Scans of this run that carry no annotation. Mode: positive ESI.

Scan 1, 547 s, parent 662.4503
MZ | I(rel)
:--- | :---
87.0488 | 456
89.0618 | 421
115.0809 | 288
117.0943 | 851
133.0882 | 527
157.1269 | 342
175.1365 | 669
177.1163 | 330
233.1782 | 391
389.2516 | 405
419.2652 | 324
447.2917 | 504
505.3110 | 436
505.3402 | 598
563.3691 | 426
621.4152 | 371
659.0939 | 476
659.4421 | 999
659.6943 | 679
659.7723 | 361
659.9393 | 553
660.0999 | 290

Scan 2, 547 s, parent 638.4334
MZ | I(rel)
:--- | :---
87.0482 | 561
115.0798 | 181
117.0961 | 369
133.0909 | 179
157.1256 | 226
175.1367 | 414
389.2518 | 339
438.2921 | 204
445.2739 | 203
447.2937 | 342
448.3044 | 173
505.3379 | 276
563.3746 | 294
617.4032 | 186
621.4141 | 216
634.7542 | 342
635.0889 | 999
635.1559 | 237
635.4232 | 929
635.7541 | 371
636.1626 | 171
638.4251 | 212

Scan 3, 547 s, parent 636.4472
MZ | I(rel)
:--- | :---
87.0494 | 277
108.0884 | 130
115.0778 | 118
117.0949 | 209
151.0898 | 103
157.1287 | 123
175.1375 | 257
313.1981 | 106
389.2529 | 118
409.2650 | 125
447.2953 | 123
467.3103 | 114
496.3287 | 110
505.3351 | 173
525.3544 | 131
563.3788 | 133
621.4224 | 118
633.1534 | 182
634.0643 | 258
634.1538 | 246
634.3989 | 180
634.7470 | 999

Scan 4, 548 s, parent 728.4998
MZ | I(rel)
:--- | :---
99.0849 | 36
117.0946 | 98
157.1082 | 37
157.1265 | 41
175.1371 | 58
177.1163 | 24
186.1276 | 24
233.1792 | 33
313.1990 | 21
331.2135 | 36
389.2535 | 47
447.2927 | 94
448.2946 | 21
505.3369 | 78
563.3781 | 46
564.3798 | 19
621.4119 | 44
679.4581 | 55
725.1193 | 21
726.1154 | 19
726.7982 | 34
728.4995 | 999

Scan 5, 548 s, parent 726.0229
MZ | I(rel)
:--- | :---
87.0476 | 189
99.0861 | 252
115.0805 | 209
117.0954 | 999
133.0903 | 398
157.1092 | 278
175.1370 | 891
186.1265 | 257
233.1777 | 466
313.2027 | 198
331.2117 | 197
389.2544 | 508
447.2935 | 506
505.3358 | 416
506.3435 | 195
563.3747 | 317
621.4185 | 399
668.7889 | 183
679.4671 | 328
722.8052 | 217
723.1417 | 309
723.4748 | 177

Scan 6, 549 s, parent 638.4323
MZ | I(rel)
:--- | :---
87.0493 | 349
115.0796 | 125
117.0956 | 255
133.0899 | 161
175.1386 | 224
203.1298 | 98
233.1791 | 100
389.2560 | 171
409.2729 | 191
429.2855 | 110
447.2958 | 104
467.3119 | 92
496.3371 | 98
505.3351 | 98
563.3809 | 119
603.4151 | 90
621.4156 | 155
634.7557 | 273
635.0881 | 999
635.4248 | 810
635.7529 | 475
638.4281 | 114

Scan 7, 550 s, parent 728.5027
MZ | I(rel)
:--- | :---
87.0501 | 23
99.0850 | 47
117.0948 | 103
157.1269 | 50
175.1362 | 56
186.1278 | 41
233.1772 | 42
313.2036 | 41
331.2108 | 34
371.2485 | 26
389.2520 | 67
447.2961 | 81
505.3364 | 71
563.3773 | 58
621.4193 | 48
668.4557 | 26
679.4558 | 36
725.1232 | 27
725.4576 | 24
726.1053 | 24
726.7942 | 42
728.5006 | 999

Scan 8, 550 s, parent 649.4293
MZ | I(rel)
:--- | :---
108.0904 | 87
115.0796 | 120
117.0961 | 217
133.0894 | 100
157.1281 | 137
175.1371 | 155
313.2016 | 104
375.2409 | 79
380.2522 | 96
389.2530 | 180
403.2421 | 78
431.2628 | 80
447.2978 | 183
448.3029 | 76
498.3102 | 74
505.3389 | 164
563.3738 | 103
621.4238 | 95
647.0687 | 91
647.4324 | 138
647.7270 | 188
649.4316 | 999

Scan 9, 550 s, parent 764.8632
MZ | I(rel)
:--- | :---
99.0851 | 120
117.0946 | 260
157.1259 | 144
175.1362 | 172
233.1794 | 140
380.2479 | 145
389.2558 | 132
409.2743 | 111
438.2907 | 232
447.2956 | 170
467.3108 | 276
496.3324 | 203
505.3335 | 153
525.3535 | 174
525.8541 | 112
554.3761 | 138
563.3788 | 129
583.3959 | 116
621.4249 | 149
679.4614 | 131
737.4998 | 163
764.8634 | 999

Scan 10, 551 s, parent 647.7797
MZ | I(rel)
:--- | :---
87.0478 | 394
89.0635 | 445
99.0852 | 332
115.0792 | 423
117.0939 | 569
175.1371 | 565
233.1794 | 631
313.2029 | 297
331.2135 | 286
371.2422 | 323
389.2507 | 645
393.2115 | 443
447.2930 | 777
469.2932 | 334
505.3365 | 822
563.3739 | 609
621.4215 | 449
625.3723 | 334
644.0860 | 458
644.4246 | 873
644.7535 | 999
645.0875 | 403

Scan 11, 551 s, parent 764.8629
MZ | I(rel)
:--- | :---
117.0953 | 199
175.1355 | 129
233.1768 | 109
380.2495 | 141
409.2691 | 215
438.2915 | 194
438.7896 | 103
447.2947 | 203
467.3126 | 327
467.8148 | 154
496.3356 | 203
496.8325 | 140
505.3383 | 154
525.3540 | 145
554.3744 | 145
554.8766 | 123
563.3755 | 137
583.3984 | 105
621.4194 | 149
679.4614 | 151
737.5050 | 206
764.8633 | 999

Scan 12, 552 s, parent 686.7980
MZ | I(rel)
:--- | :---
99.0853 | 112
103.0433 | 115
115.0802 | 243
117.0949 | 373
157.1240 | 141
175.1360 | 266
177.1164 | 140
233.1764 | 170
389.2523 | 111
391.2379 | 112
403.2438 | 115
447.2934 | 185
505.3212 | 134
564.3811 | 130
679.4619 | 138
683.0932 | 165
683.4528 | 542
683.7842 | 754
684.1288 | 248
684.4555 | 481
684.9620 | 634
685.2137 | 999

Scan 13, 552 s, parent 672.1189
MZ | I(rel)
:--- | :---
99.0839 | 51
108.0894 | 44
115.0811 | 73
117.0946 | 127
157.1264 | 52
175.1372 | 77
177.1154 | 43
233.1791 | 40
389.2574 | 54
447.2988 | 60
505.3355 | 49
646.4219 | 73
646.9321 | 39
647.4328 | 44
649.4243 | 42
665.4366 | 49
668.7674 | 84
669.1079 | 73
669.4317 | 999
669.9330 | 971
670.0942 | 40
670.4371 | 440

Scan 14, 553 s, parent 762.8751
MZ | I(rel)
:--- | :---
99.0840 | 378
108.0902 | 322
115.0800 | 288
117.0955 | 999
157.1251 | 372
175.1369 | 754
233.1796 | 502
380.2489 | 473
389.2530 | 526
409.2689 | 450
438.2896 | 605
447.2932 | 655
467.3125 | 446
496.3311 | 449
496.8358 | 337
505.3348 | 535
525.3516 | 433
554.3723 | 358
563.3799 | 489
621.4211 | 531
679.4630 | 539
737.4980 | 490

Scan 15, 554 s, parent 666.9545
MZ | I(rel)
:--- | :---
87.0489 | 463
99.0839 | 118
103.0435 | 103
115.0800 | 145
117.0951 | 281
133.0913 | 102
175.1368 | 446
203.1323 | 138
233.1762 | 177
389.2518 | 122
417.2443 | 122
447.2951 | 154
475.2891 | 106
609.4180 | 194
621.4211 | 148
663.4403 | 162
663.7576 | 245
664.1011 | 766
664.4361 | 999
664.7690 | 499
665.1047 | 268
665.4394 | 196

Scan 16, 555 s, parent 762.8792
MZ | I(rel)
:--- | :---
99.0841 | 411
115.0799 | 390
117.0955 | 999
157.1260 | 667
175.1361 | 833
186.1275 | 438
233.1786 | 630
351.2279 | 362
380.2508 | 408
389.2546 | 569
409.2698 | 558
438.2899 | 630
447.2932 | 797
467.3100 | 659
496.3326 | 868
505.3380 | 719
525.3547 | 511
554.3712 | 432
563.3771 | 561
621.4160 | 640
679.4632 | 588
737.5018 | 751

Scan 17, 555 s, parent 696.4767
MZ | I(rel)
:--- | :---
87.0491 | 464
99.0848 | 632
115.0792 | 349
117.0944 | 581
133.0909 | 774
157.1076 | 312
175.1376 | 999
177.1148 | 342
188.1063 | 289
233.1767 | 308
389.2509 | 361
433.2548 | 442
447.2930 | 477
475.3141 | 352
496.3397 | 405
555.3730 | 344
563.3728 | 325
621.4205 | 518
679.4611 | 308
693.4605 | 637
693.7876 | 367
694.1118 | 317

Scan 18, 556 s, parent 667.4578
MZ | I(rel)
:--- | :---
87.0490 | 999
89.0637 | 209
99.0855 | 306
115.0795 | 396
117.0944 | 762
133.0892 | 235
157.1264 | 428
175.1363 | 391
233.1781 | 187
389.2561 | 215
424.2673 | 165
447.2883 | 275
463.2908 | 171
477.3054 | 159
505.3360 | 321
579.3694 | 159
623.3956 | 177
646.9324 | 186
664.1124 | 265
664.4396 | 587
664.7722 | 403
665.1132 | 191

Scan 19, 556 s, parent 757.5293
MZ | I(rel)
:--- | :---
99.0848 | 88
115.0784 | 93
117.0950 | 280
157.1258 | 118
175.1370 | 251
186.1276 | 129
233.1780 | 158
313.2031 | 96
389.2522 | 187
409.2703 | 141
438.2931 | 131
447.2934 | 231
467.3120 | 122
496.3310 | 124
505.3353 | 205
525.3562 | 103
554.3721 | 84
563.3784 | 167
621.4199 | 150
679.4609 | 160
737.5026 | 105
757.5223 | 999

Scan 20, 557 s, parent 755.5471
MZ | I(rel)
:--- | :---
99.0850 | 493
108.0902 | 372
115.0788 | 295
117.0949 | 999
157.1264 | 490
175.1369 | 922
186.1290 | 294
233.1774 | 687
389.2536 | 522
409.2717 | 299
438.2911 | 469
447.2940 | 817
496.3334 | 300
505.3381 | 748
554.3734 | 309
563.3782 | 585
621.4175 | 562
679.4598 | 590
737.5070 | 449
751.8251 | 496
752.1562 | 354
752.4892 | 419

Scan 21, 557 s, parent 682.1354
MZ | I(rel)
:--- | :---
89.0652 | 253
99.0847 | 387
115.0799 | 508
117.0954 | 707
133.0895 | 341
157.1258 | 652
175.1353 | 611
177.1188 | 268
233.1777 | 576
361.2199 | 248
389.2459 | 333
447.2966 | 392
483.3005 | 247
496.3324 | 364
505.3305 | 308
520.3276 | 232
563.3765 | 392
621.4228 | 372
678.4460 | 292
678.7756 | 353
679.1125 | 372
679.4504 | 999

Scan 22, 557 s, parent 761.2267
MZ | I(rel)
:--- | :---
117.0953 | 140
157.1264 | 80
175.1371 | 136
380.2492 | 101
389.2529 | 105
409.2692 | 120
438.2912 | 162
438.7949 | 80
447.2978 | 117
467.3121 | 144
496.3331 | 124
505.3344 | 117
525.3547 | 129
554.3730 | 90
563.3802 | 85
621.4210 | 89
679.4600 | 104
737.5024 | 115
757.5197 | 607
758.0238 | 999
758.5270 | 437
759.0256 | 180

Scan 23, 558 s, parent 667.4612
MZ | I(rel)
:--- | :---
87.0487 | 999
99.0856 | 406
108.0903 | 254
115.0811 | 487
117.0952 | 950
133.0900 | 385
157.1269 | 289
175.1358 | 750
177.1160 | 309
233.1779 | 438
389.2533 | 414
419.2661 | 403
424.2716 | 289
446.2837 | 260
447.2927 | 467
449.2752 | 302
463.2889 | 263
505.3386 | 307
621.4276 | 348
646.4295 | 286
664.1032 | 484
664.4359 | 852

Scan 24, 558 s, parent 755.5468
MZ | I(rel)
:--- | :---
87.0494 | 263
99.0850 | 297
117.0952 | 972
157.1116 | 255
157.1271 | 559
175.1366 | 999
186.1274 | 517
233.1792 | 649
291.2210 | 255
331.2106 | 244
389.2555 | 522
409.2701 | 352
438.2895 | 301
447.2962 | 723
448.2993 | 255
467.3133 | 243
505.3382 | 674
563.3779 | 583
621.4205 | 474
679.4605 | 487
737.5029 | 415
751.8217 | 334

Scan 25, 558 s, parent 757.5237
MZ | I(rel)
:--- | :---
99.0847 | 68
115.0799 | 56
117.0954 | 188
157.1075 | 58
157.1259 | 89
175.1367 | 155
186.1290 | 90
233.1782 | 112
313.2021 | 66
331.2128 | 55
389.2531 | 136
409.2707 | 79
438.2906 | 83
447.2952 | 144
467.3127 | 96
496.3321 | 72
505.3355 | 129
563.3770 | 127
621.4205 | 126
679.4614 | 121
737.5023 | 105
757.5228 | 999

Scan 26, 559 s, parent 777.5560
MZ | I(rel)
:--- | :---
99.0846 | 445
115.0798 | 381
117.0950 | 999
157.1261 | 362
175.1367 | 511
186.1274 | 303
233.1788 | 534
389.2535 | 370
433.2792 | 337
447.2947 | 323
467.3136 | 331
491.3214 | 345
505.3341 | 289
518.3519 | 428
549.3606 | 283
563.3789 | 429
607.3991 | 294
621.4216 | 353
665.4539 | 358
679.4634 | 338
723.4875 | 331
737.5021 | 369

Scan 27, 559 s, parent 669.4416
MZ | I(rel)
:--- | :---
87.0492 | 133
115.0791 | 82
117.0948 | 110
133.0907 | 62
157.1091 | 54
175.1358 | 104
177.1167 | 49
233.1820 | 47
313.2010 | 44
389.2540 | 96
393.2116 | 49
418.2560 | 43
424.2779 | 46
433.2774 | 44
447.2955 | 90
505.3363 | 79
621.4207 | 46
623.4017 | 51
651.4297 | 61
666.0762 | 54
666.4257 | 48
669.4398 | 999

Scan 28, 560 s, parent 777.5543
MZ | I(rel)
:--- | :---
99.0838 | 462
115.0790 | 646
117.0948 | 999
157.1257 | 564
175.1372 | 890
186.1293 | 617
233.1777 | 655
389.2540 | 623
409.2711 | 442
431.2799 | 423
447.2975 | 791
460.3027 | 407
518.3476 | 501
525.3527 | 453
547.3653 | 432
549.3632 | 590
554.3802 | 399
607.4047 | 436
621.4211 | 471
665.4460 | 494
679.4601 | 438
723.4854 | 538

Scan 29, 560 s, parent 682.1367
MZ | I(rel)
:--- | :---
87.0490 | 327
89.0647 | 240
99.0830 | 250
115.0803 | 514
117.0956 | 999
133.0897 | 502
175.1369 | 817
233.1770 | 359
331.2117 | 240
389.2527 | 583
437.2373 | 376
438.2949 | 234
447.2950 | 539
505.3398 | 484
563.3793 | 510
621.4200 | 374
669.4065 | 247
678.4437 | 663
678.7780 | 961
679.1110 | 548
679.4553 | 589
680.4649 | 284

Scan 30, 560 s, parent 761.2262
MZ | I(rel)
:--- | :---
117.0952 | 124
175.1366 | 104
380.2493 | 70
389.2528 | 85
409.2703 | 102
438.2898 | 121
447.2945 | 105
467.3125 | 116
467.8125 | 73
496.3313 | 104
496.8358 | 70
505.3370 | 95
525.3548 | 69
554.3771 | 94
563.3795 | 92
621.4207 | 80
679.4641 | 74
737.5033 | 83
757.5220 | 688
758.0249 | 999
758.5258 | 521
759.0267 | 184

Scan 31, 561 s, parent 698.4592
MZ | I(rel)
:--- | :---
87.0487 | 197
115.0782 | 32
117.0948 | 67
133.0895 | 52
157.1277 | 40
175.1357 | 82
203.1308 | 35
389.2549 | 46
447.2920 | 50
505.3354 | 48
621.4205 | 44
637.4319 | 29
675.4463 | 49
675.9612 | 29
679.4621 | 29
695.4736 | 46
695.7288 | 49
695.9705 | 170
696.2191 | 259
696.4706 | 210
696.7262 | 112
698.4551 | 999

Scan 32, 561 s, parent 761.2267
MZ | I(rel)
:--- | :---
117.0950 | 135
175.1368 | 133
389.2540 | 104
409.2708 | 142
438.2912 | 127
447.2937 | 114
467.3108 | 153
467.8132 | 81
496.3322 | 141
496.8340 | 92
505.3376 | 106
525.3527 | 117
554.3732 | 96
563.3763 | 82
583.3925 | 80
621.4202 | 109
679.4593 | 102
737.5041 | 132
757.5210 | 734
758.0225 | 999
758.5234 | 480
759.0252 | 215

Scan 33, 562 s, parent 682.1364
MZ | I(rel)
:--- | :---
87.0481 | 320
99.0837 | 269
115.0785 | 178
117.0948 | 636
133.0890 | 232
144.0801 | 172
157.1261 | 199
175.1351 | 372
233.1785 | 265
371.2445 | 236
389.2539 | 350
438.2902 | 233
447.2920 | 410
505.3436 | 201
563.3723 | 304
621.4182 | 290
665.4341 | 166
678.4458 | 520
678.7791 | 999
679.1101 | 554
679.4510 | 711
680.4661 | 297

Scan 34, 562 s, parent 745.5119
MZ | I(rel)
:--- | :---
87.0486 | 309
99.0854 | 388
115.0796 | 379
117.0947 | 999
133.0894 | 218
157.1254 | 408
175.1372 | 850
186.1295 | 240
233.1778 | 353
371.2448 | 244
389.2509 | 471
447.2946 | 332
505.3426 | 382
563.3808 | 360
621.4183 | 298
679.4629 | 277
737.4974 | 334
742.4877 | 280
743.5054 | 367
743.7462 | 344
744.0005 | 376
745.5178 | 671

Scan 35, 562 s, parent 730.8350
MZ | I(rel)
:--- | :---
87.0479 | 382
99.0848 | 621
115.0788 | 489
117.0947 | 999
133.0897 | 436
144.0817 | 234
157.1261 | 340
175.1360 | 705
233.1791 | 404
363.2025 | 233
389.2532 | 243
447.2861 | 275
512.3342 | 242
621.4186 | 280
653.4067 | 238
698.4604 | 249
727.4784 | 488
727.8140 | 454
727.9841 | 364
728.1506 | 463
728.4968 | 950
729.0045 | 715

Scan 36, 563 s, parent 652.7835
MZ | I(rel)
:--- | :---
87.0494 | 267
89.0636 | 251
117.0957 | 999
133.0902 | 348
157.1250 | 298
175.1356 | 701
233.1779 | 385
331.2071 | 274
371.2428 | 252
389.2521 | 497
389.7417 | 255
390.2553 | 241
429.2822 | 338
433.2712 | 241
447.2910 | 694
505.3378 | 773
563.3774 | 682
621.4155 | 603
639.3988 | 334
649.0858 | 248
649.4245 | 837
649.7588 | 572

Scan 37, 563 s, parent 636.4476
MZ | I(rel)
:--- | :---
87.0484 | 398
99.0849 | 506
115.0793 | 522
117.0954 | 999
157.1257 | 777
175.1368 | 887
233.1740 | 365
363.2018 | 456
377.2130 | 440
389.2505 | 684
409.2716 | 556
425.2630 | 412
447.2931 | 667
505.3331 | 487
563.3779 | 626
621.4151 | 444
623.4003 | 435
632.9332 | 367
633.4303 | 487
634.0825 | 415
634.4171 | 487
634.7548 | 839

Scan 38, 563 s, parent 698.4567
MZ | I(rel)
:--- | :---
87.0482 | 156
115.0794 | 45
117.0947 | 70
133.0907 | 54
157.1252 | 70
175.1385 | 61
177.1209 | 30
233.1764 | 42
389.2502 | 39
417.2492 | 42
447.2882 | 58
497.3305 | 29
505.3320 | 36
533.3387 | 31
563.3742 | 36
675.9482 | 35
695.4582 | 49
695.9670 | 148
696.2164 | 244
696.4660 | 161
696.7250 | 137
698.4536 | 999

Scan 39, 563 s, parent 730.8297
MZ | I(rel)
:--- | :---
99.0854 | 399
115.0795 | 383
117.0943 | 999
133.0905 | 403
157.1280 | 208
175.1359 | 877
177.1170 | 235
233.1774 | 282
391.2348 | 238
447.2898 | 247
621.4074 | 270
651.4268 | 251
681.4375 | 252
695.4560 | 218
709.4661 | 312
711.4406 | 261
723.4719 | 277
727.4804 | 664
727.8153 | 449
728.1347 | 311
728.4991 | 675
728.9901 | 586

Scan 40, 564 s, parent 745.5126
MZ | I(rel)
:--- | :---
87.0472 | 258
99.0851 | 328
108.0893 | 298
115.0793 | 459
117.0947 | 999
157.1245 | 454
175.1368 | 827
233.1788 | 301
331.2093 | 237
389.2560 | 365
447.2928 | 434
505.3357 | 541
563.3764 | 307
621.4157 | 430
737.4986 | 357
741.8171 | 608
742.1497 | 638
742.4834 | 542
743.4980 | 342
743.7520 | 446
744.0044 | 372
745.5167 | 736

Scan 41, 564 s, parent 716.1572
MZ | I(rel)
:--- | :---
87.0486 | 316
89.0634 | 350
99.0849 | 710
108.0891 | 377
115.0793 | 773
117.0952 | 999
133.0901 | 836
175.1360 | 809
197.1167 | 388
233.1772 | 599
435.2551 | 314
447.2944 | 424
563.3821 | 377
667.4305 | 324
695.4586 | 355
696.2205 | 451
712.4651 | 456
712.8048 | 650
712.9831 | 341
713.1381 | 606
713.4675 | 654
713.7949 | 404

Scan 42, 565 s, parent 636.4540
MZ | I(rel)
:--- | :---
87.0483 | 341
115.0788 | 291
117.0953 | 672
133.0911 | 332
157.1264 | 296
175.1373 | 258
233.1797 | 309
351.2267 | 226
363.2031 | 228
389.2538 | 523
409.2672 | 274
447.2932 | 729
483.3047 | 300
487.3323 | 224
505.3351 | 419
563.3769 | 544
564.3785 | 258
621.4252 | 477
632.9284 | 288
634.0878 | 804
634.4153 | 999
634.7482 | 912

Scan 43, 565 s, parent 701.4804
MZ | I(rel)
:--- | :---
87.0478 | 48
89.0642 | 45
115.0798 | 36
117.0945 | 136
133.0912 | 40
157.1245 | 57
175.1370 | 63
184.0765 | 62
233.1780 | 52
437.2374 | 38
447.2928 | 68
463.2871 | 47
505.3173 | 46
593.3870 | 36
698.1227 | 76
698.3702 | 37
698.4534 | 999
698.7949 | 61
698.9531 | 666
699.1168 | 46
699.4558 | 392
699.9590 | 122

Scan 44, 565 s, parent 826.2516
MZ | I(rel)
:--- | :---
87.0492 | 403
99.0842 | 407
108.0893 | 205
115.0804 | 340
117.0953 | 999
157.1263 | 538
175.1370 | 738
186.1284 | 291
233.1787 | 493
409.2714 | 208
438.2898 | 289
447.2966 | 215
504.3320 | 224
505.3350 | 276
563.3758 | 340
620.4108 | 225
621.4155 | 237
637.4111 | 205
679.4597 | 302
753.4988 | 207
795.5473 | 240
823.5596 | 221

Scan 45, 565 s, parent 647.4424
MZ | I(rel)
:--- | :---
115.0785 | 273
117.0972 | 359
175.1385 | 648
233.1798 | 388
380.2481 | 347
389.2480 | 681
409.2726 | 322
429.2858 | 373
447.2920 | 648
505.3343 | 640
563.3705 | 486
607.3909 | 271
621.4210 | 708
624.7573 | 425
625.0856 | 363
639.3933 | 347
644.0854 | 269
644.4197 | 999
644.7523 | 550
645.0806 | 457
645.4855 | 306
647.4333 | 390

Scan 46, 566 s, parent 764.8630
MZ | I(rel)
:--- | :---
117.0949 | 201
175.1367 | 119
186.1277 | 118
380.2488 | 128
389.2531 | 145
409.2681 | 173
438.2895 | 241
438.7886 | 99
447.2946 | 173
467.3109 | 232
467.8121 | 120
496.3313 | 232
505.3341 | 147
525.3512 | 187
525.8528 | 107
554.3721 | 136
563.3779 | 115
583.3938 | 118
621.4180 | 109
679.4604 | 161
737.5015 | 148
764.8638 | 999

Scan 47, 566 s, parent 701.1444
MZ | I(rel)
:--- | :---
99.0844 | 51
115.0793 | 74
117.0950 | 106
133.0894 | 111
157.1257 | 68
175.1374 | 116
177.1169 | 51
184.0775 | 59
233.1798 | 85
389.2502 | 69
447.2924 | 74
505.3327 | 66
621.4192 | 62
675.4489 | 56
685.4612 | 56
697.4382 | 53
698.1307 | 126
698.4528 | 999
698.7864 | 70
698.9530 | 830
699.1196 | 51
699.4584 | 386

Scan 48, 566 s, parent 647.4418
MZ | I(rel)
:--- | :---
89.0623 | 284
117.0942 | 999
133.0914 | 295
157.1273 | 471
175.1387 | 711
389.2558 | 684
409.2667 | 387
447.2877 | 544
505.3391 | 376
526.3387 | 249
577.3665 | 339
621.3936 | 277
621.4328 | 264
624.7474 | 321
625.0879 | 337
625.4144 | 369
639.3929 | 270
644.0842 | 462
644.4190 | 663
644.7449 | 326
645.4888 | 264
647.4336 | 479

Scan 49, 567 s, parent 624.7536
MZ | I(rel)
:--- | :---
115.0817 | 46
117.0947 | 117
175.1375 | 92
186.1268 | 42
313.2022 | 41
319.1721 | 37
331.2085 | 68
389.2538 | 165
409.2706 | 47
429.2828 | 39
432.2698 | 57
447.2952 | 157
461.2968 | 47
493.3048 | 37
505.3359 | 75
506.3375 | 49
563.3780 | 78
609.3881 | 43
621.4221 | 104
622.0289 | 60
622.4121 | 44
624.7482 | 999

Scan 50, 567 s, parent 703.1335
MZ | I(rel)
:--- | :---
87.0485 | 65
115.0787 | 73
117.0952 | 151
133.0908 | 80
157.1254 | 56
175.1372 | 67
177.1161 | 62
184.0770 | 116
186.1283 | 67
233.1792 | 56
389.2526 | 44
446.2917 | 45
447.2906 | 82
505.3301 | 72
556.3441 | 44
563.3768 | 72
621.4240 | 70
648.1087 | 47
699.4536 | 104
699.9658 | 109
700.4375 | 50
703.1348 | 999

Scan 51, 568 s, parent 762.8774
MZ | I(rel)
:--- | :---
99.0847 | 411
117.0947 | 999
157.1266 | 496
175.1368 | 656
186.1283 | 382
380.2498 | 513
389.2526 | 580
409.2700 | 662
438.2904 | 878
447.2950 | 873
467.3103 | 742
496.3315 | 820
496.8345 | 373
505.3362 | 701
525.3535 | 577
525.8565 | 395
554.3737 | 390
563.3779 | 617
583.3939 | 381
621.4192 | 659
679.4593 | 651
737.5004 | 761

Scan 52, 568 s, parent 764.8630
MZ | I(rel)
:--- | :---
117.0953 | 165
175.1363 | 133
186.1278 | 93
380.2487 | 128
389.2522 | 126
409.2704 | 201
438.2907 | 253
438.7916 | 110
447.2929 | 186
467.3113 | 253
467.8115 | 138
496.3307 | 246
496.8337 | 134
505.3334 | 148
525.3535 | 192
554.3745 | 141
563.3771 | 133
583.3958 | 112
621.4184 | 121
679.4597 | 128
737.5015 | 170
764.8624 | 999

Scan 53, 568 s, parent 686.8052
MZ | I(rel)
:--- | :---
87.0491 | 126
99.0848 | 164
108.0885 | 99
115.0785 | 111
117.0949 | 143
133.0901 | 133
157.1253 | 133
175.1355 | 272
233.1782 | 140
389.2563 | 91
419.2643 | 92
447.2894 | 92
505.3311 | 160
563.3738 | 98
621.4134 | 110
683.4518 | 235
683.7806 | 168
684.1177 | 193
684.4609 | 183
684.7159 | 95
684.9637 | 640
685.2142 | 999

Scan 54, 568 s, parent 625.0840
MZ | I(rel)
:--- | :---
99.0842 | 71
117.0943 | 158
133.0916 | 81
157.1085 | 63
157.1278 | 65
175.1372 | 74
233.1784 | 60
313.2021 | 71
389.2542 | 126
403.2521 | 68
429.2869 | 56
432.2715 | 71
447.2935 | 159
490.3125 | 56
503.3274 | 58
505.3338 | 120
554.3683 | 56
563.3728 | 71
621.4174 | 77
622.0394 | 100
622.4255 | 62
625.0853 | 999

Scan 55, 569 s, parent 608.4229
MZ | I(rel)
:--- | :---
115.0785 | 334
117.0953 | 886
157.1254 | 407
175.1375 | 457
177.1141 | 307
186.1279 | 286
313.1988 | 386
331.2089 | 302
389.2524 | 999
391.2312 | 351
409.2685 | 400
439.2760 | 492
447.2990 | 826
448.3013 | 361
449.2726 | 384
505.3406 | 661
506.3477 | 300
563.3769 | 549
565.3560 | 353
605.0662 | 425
605.4072 | 651
605.7337 | 380

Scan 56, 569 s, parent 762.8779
MZ | I(rel)
:--- | :---
99.0847 | 469
117.0954 | 999
157.1265 | 474
175.1368 | 815
233.1782 | 410
380.2494 | 460
389.2517 | 583
409.2708 | 794
438.2901 | 849
438.7923 | 405
447.2941 | 927
467.3123 | 930
467.8140 | 409
496.3340 | 802
496.8325 | 410
505.3361 | 700
525.3531 | 601
554.3739 | 580
563.3768 | 668
621.4196 | 638
679.4625 | 689
737.5009 | 794

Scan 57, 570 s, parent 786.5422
MZ | I(rel)
:--- | :---
99.0839 | 30
117.0949 | 82
157.1085 | 36
157.1258 | 38
175.1368 | 71
186.1283 | 53
233.1780 | 46
313.2021 | 25
389.2527 | 61
447.2937 | 76
505.3372 | 79
506.3372 | 25
563.3761 | 70
621.4207 | 49
622.4207 | 27
679.4627 | 55
737.5054 | 39
764.1967 | 50
764.5285 | 54
764.8636 | 56
765.1963 | 27
786.5423 | 999

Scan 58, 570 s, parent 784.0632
MZ | I(rel)
:--- | :---
117.0953 | 568
157.1255 | 234
175.1368 | 554
186.1288 | 269
233.1797 | 248
389.2524 | 342
447.2950 | 518
505.3356 | 414
563.3790 | 382
621.4219 | 349
679.4632 | 265
680.4635 | 191
737.5034 | 243
764.1973 | 282
764.5303 | 360
764.8645 | 240
780.2078 | 213
780.8513 | 833
781.1846 | 999
781.5192 | 637
781.8516 | 315
782.1864 | 172

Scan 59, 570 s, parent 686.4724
MZ | I(rel)
:--- | :---
87.0481 | 139
99.0845 | 188
115.0798 | 197
117.0954 | 553
133.0910 | 149
157.1271 | 205
175.1385 | 381
233.1799 | 228
389.2497 | 270
438.2876 | 142
447.2932 | 290
496.3347 | 141
505.3368 | 232
563.3768 | 273
621.4214 | 149
679.4608 | 250
683.1206 | 372
683.4465 | 539
683.7833 | 233
684.1247 | 188
684.4568 | 149
684.9619 | 999

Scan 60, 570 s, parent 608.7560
MZ | I(rel)
:--- | :---
87.0471 | 368
89.0621 | 318
99.0856 | 270
117.0956 | 530
133.0904 | 316
157.1077 | 413
157.1258 | 329
175.1346 | 428
177.1210 | 283
233.1733 | 329
313.2010 | 290
380.2447 | 420
389.2473 | 422
410.2579 | 292
447.2962 | 999
468.3008 | 294
505.3379 | 902
563.3798 | 465
565.3582 | 517
605.0562 | 294
605.3986 | 681
605.7385 | 402

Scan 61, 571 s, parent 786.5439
MZ | I(rel)
:--- | :---
99.0854 | 30
115.0799 | 21
117.0950 | 72
157.1089 | 29
157.1249 | 26
175.1364 | 59
186.1284 | 46
233.1779 | 28
331.2117 | 21
389.2545 | 65
447.2955 | 82
505.3367 | 77
563.3773 | 70
564.3866 | 27
621.4198 | 57
622.4263 | 26
679.4603 | 52
737.5060 | 40
764.1940 | 51
764.5308 | 67
764.8632 | 41
786.5426 | 999

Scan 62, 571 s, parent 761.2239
MZ | I(rel)
:--- | :---
117.0949 | 884
175.1373 | 685
233.1779 | 429
380.2476 | 540
389.2538 | 593
409.2704 | 921
438.2906 | 913
438.7928 | 446
447.2944 | 761
467.3102 | 999
467.8141 | 450
496.3344 | 808
496.8348 | 471
505.3377 | 654
525.3536 | 739
525.8532 | 479
554.3757 | 565
563.3779 | 581
583.3962 | 391
621.4198 | 603
679.4621 | 636
737.5028 | 706

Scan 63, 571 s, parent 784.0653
MZ | I(rel)
:--- | :---
117.0951 | 768
157.1087 | 327
157.1251 | 278
175.1369 | 788
186.1274 | 389
233.1774 | 432
389.2534 | 465
447.2949 | 578
505.3383 | 646
506.3425 | 261
563.3787 | 588
621.4160 | 470
679.4622 | 440
737.5040 | 345
764.1955 | 406
764.5298 | 612
764.8661 | 295
780.2053 | 299
780.8500 | 999
781.1847 | 954
781.5181 | 936
781.8497 | 538

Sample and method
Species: Mus musculus
MS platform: impact
Preparation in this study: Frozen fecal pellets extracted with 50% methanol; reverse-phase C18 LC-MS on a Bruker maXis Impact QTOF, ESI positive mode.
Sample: extract: 50% methanol; treatment: Trypanosoma cruzi infection (CL+Luc); material: feces; time: day 21 post-infection; infection phase: post; method: LC-MS C18 positive ESI, maXis Impact; health: Chagas disease (infected); latitude and longitude as deposited: 32.84 N, 117.26 W
Keywords: Chagas, fecal, Trypanosoma cruzi
